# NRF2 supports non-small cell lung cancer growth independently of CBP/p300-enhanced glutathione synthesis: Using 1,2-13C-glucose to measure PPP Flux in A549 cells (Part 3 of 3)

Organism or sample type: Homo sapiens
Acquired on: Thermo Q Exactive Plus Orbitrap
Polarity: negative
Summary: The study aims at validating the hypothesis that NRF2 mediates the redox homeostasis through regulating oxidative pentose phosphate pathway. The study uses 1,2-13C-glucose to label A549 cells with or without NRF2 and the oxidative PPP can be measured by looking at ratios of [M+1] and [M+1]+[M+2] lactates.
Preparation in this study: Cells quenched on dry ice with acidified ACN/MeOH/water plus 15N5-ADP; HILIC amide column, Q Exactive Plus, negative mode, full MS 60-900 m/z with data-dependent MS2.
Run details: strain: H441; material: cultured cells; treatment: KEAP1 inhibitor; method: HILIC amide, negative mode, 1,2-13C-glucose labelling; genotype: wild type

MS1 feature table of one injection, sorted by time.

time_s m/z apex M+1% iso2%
204 88.039 7.2e5 - -
204 286.091 4.1e5 - -
204 243.062 5.0e5 - -
204 241.093 7.7e5 - -
204 147.044 3.8e5 - -
205 123.901 2.8e6 - -
205 147.044 5.2e5 - -
205 232.059 8.2e5 - -
205 187.038 6.5e5 - -
205 140.985 5.0e5 - -
205 102.956 4.8e5 - -
206 130.086 3.3e6 - -
206 278.092 7.4e5 - -
206 203.082 4.3e6 11 -
206 276.085 1.4e6 24 -
206 127.000 3.3e6 - -
206 317.065 9.2e5 - -
206 220.082 3.6e5 - -
206 315.096 3.0e5 - -
207 144.066 8.4e5 - -
207 125.899 9.2e5 - -
207 324.993 5.9e5 - -
207 244.108 6.1e5 - -
207 316.134 4.1e5 - -
208 225.025 1.9e6 - -
208 256.059 1.6e6 - -
208 92.927 1.3e6 - -
208 132.867 1.1e6 - -
208 94.924 7.7e5 - -
208 258.056 7.7e5 - -
208 258.066 7.3e5 - -
208 187.048 6.4e5 - -
208 134.864 6.2e5 - -
208 257.939 5.6e5 - -
208 197.807 5.6e5 - -
208 208.934 5.4e5 - -
208 224.022 5.1e5 - -
208 222.015 5.1e5 - -
208 189.055 4.9e5 - -
208 261.055 4.4e5 - -
208 195.810 4.3e5 - -
208 298.990 4.2e5 - -
208 273.067 3.9e5 - -
208 136.862 3.2e5 - -
208 91.002 1.8e6 - -
208 198.074 1.4e6 - -
208 312.121 4.2e6 18 -
208 242.101 1.1e6 12 -
208 427.072 6.5e5 - -
208 429.079 4.0e5 - -
208 93.045 3.5e5 - -
209 314.128 1.5e6 23 -
209 315.059 1.3e6 - -
209 137.035 1.1e6 - -
209 87.019 5.4e5 - -
209 310.115 4.7e6 20 -
209 93.034 1.5e6 - -
209 125.899 9.7e5 - -
209 115.020 5.8e5 - -
209 173.081 4.1e5 - -
210 313.052 6.7e5 - -
210 313.134 4.8e5 - -
210 258.075 5.4e5 - -
210 260.072 4.1e5 - -
211 312.130 2.8e6 - -
211 222.098 1.4e6 - -
211 383.046 6.5e5 - -
211 316.143 6.0e5 22 -
211 381.039 4.3e5 - -
211 315.140 4.2e5 - -
211 385.053 4.0e5 - -
211 224.105 4.0e5 - -
212 327.000 4.6e5 - -
212 271.032 4.5e5 - -
212 89.050 2.5e6 - -
212 159.018 3.8e6 - -
212 132.867 9.0e5 - -
212 125.899 7.1e5 - -
212 158.014 5.3e5 - -
212 179.963 3.4e5 - -
212 314.137 2.5e6 - -
212 132.057 4.2e5 - -
212 339.020 3.8e5 - -
213 206.054 6.5e5 24 -
213 269.026 4.2e5 - -
213 177.956 4.2e5 - -
213 125.899 9.9e5 - -
213 113.988 3.5e5 - -
214 274.105 6.6e5 - -
214 117.018 3.2e5 - -
215 297.083 4.0e5 - -
215 224.999 3.3e5 - -
215 125.035 3.0e5 - -
215 145.050 1.3e6 - -
215 132.011 5.9e5 - -
215 91.033 6.9e5 - -
215 292.987 3.7e5 - -
216 454.112 2.9e5 - -
216 127.000 2.3e6 - -
216 217.030 5.1e5 - -
216 89.940 3.8e5 - -
217 257.939 4.1e5 - -
217 123.901 2.3e6 - -
217 119.034 8.3e5 - -
217 163.051 7.4e5 - -
217 248.962 4.0e5 - -
217 181.062 4.6e6 - -
217 115.030 1.1e6 - -
217 143.034 6.1e5 - -
217 271.051 5.2e5 - -
217 121.041 3.2e5 - -
218 198.074 2.8e6 7 -
218 242.101 1.6e6 18 -
218 145.041 5.6e5 - -
218 125.023 4.6e5 - -
218 244.108 1.0e6 12 -
218 312.158 8.0e5 16 -
218 310.151 6.9e5 23 -
218 103.030 4.1e5 - -
218 131.034 4.0e5 - -
218 146.907 3.1e5 - -
218 217.039 1.4e6 - -
218 125.899 8.1e5 - -
218 161.045 7.9e5 13 -
218 73.019 6.5e5 - -
218 248.960 5.4e5 - -
218 83.024 3.5e5 - -
218 182.065 3.4e5 - -
218 316.948 2.9e5 - -
219 212.979 2.0e6 - -
219 71.013 1.5e6 - -
219 215.032 1.3e6 - -
219 219.036 4.8e5 - -
219 227.068 4.2e5 - -
219 286.091 2.3e6 11 -
219 330.117 1.0e6 13 -
219 101.023 8.1e5 - -
219 332.124 6.8e5 - -
219 225.061 6.0e5 - -
219 400.174 5.6e5 16 -
219 398.167 5.1e5 19 -
219 146.081 4.1e5 - -
219 128.958 3.4e5 - -
219 280.967 3.0e5 - -
219 135.050 7.4e5 - -
219 180.059 4.8e5 - -
219 111.019 2.1e6 - -
219 88.039 1.2e6 7 -
219 289.102 1.1e6 18 -
219 132.057 4.2e5 - -
220 302.065 5.6e5 16 -
220 130.957 3.2e6 - -
220 130.930 9.4e5 - -
220 132.928 4.0e5 - -
220 118.930 7.9e5 - -
221 130.050 4.2e6 9 26
221 174.992 8.4e5 8 -
221 186.113 7.5e5 - -
221 135.067 5.2e5 - -
221 280.908 1.5e6 6 12
221 172.985 1.2e6 8 9
221 214.012 7.5e5 9 28
221 196.946 7.4e5 - -
221 448.831 5.4e5 - -
221 532.793 4.1e5 - -
221 120.927 3.9e5 - -
221 364.870 1.1e6 6 21
221 716.690 3.3e5 - -
221 212.920 4.9e6 3 14
221 464.805 3.4e6 8 34
221 478.821 2.1e6 8 35
221 548.767 2.0e6 8 50
221 562.782 1.4e6 9 46
221 632.729 9.4e5 10 53
221 646.744 7.0e5 8 43
221 546.809 3.5e5 - -
222 394.859 3.8e6 7 29
222 307.112 7.3e5 16 -
222 378.886 6.1e5 10 27
222 462.847 4.3e5 - -
222 208.028 3.4e5 - -
222 310.898 5.0e6 7 21
222 144.972 2.0e6 - -
222 492.837 9.5e5 9 31
222 576.798 6.9e5 15 46
222 660.760 3.5e5 - -
223 408.875 1.8e6 - -
223 294.924 7.6e5 - -
223 590.814 2.9e5 18 53
223 226.936 1.6e6 - -
223 410.873 4.9e5 - -
223 217.119 5.5e5 13 -
223 91.002 5.4e5 - -
223 141.016 4.5e6 - -
223 60.016 2.7e6 - -
223 210.962 4.9e5 - -
223 506.852 4.2e5 - -
224 324.914 3.0e6 7 20
224 160.061 2.5e6 7 11
224 422.891 1.4e6 12 26
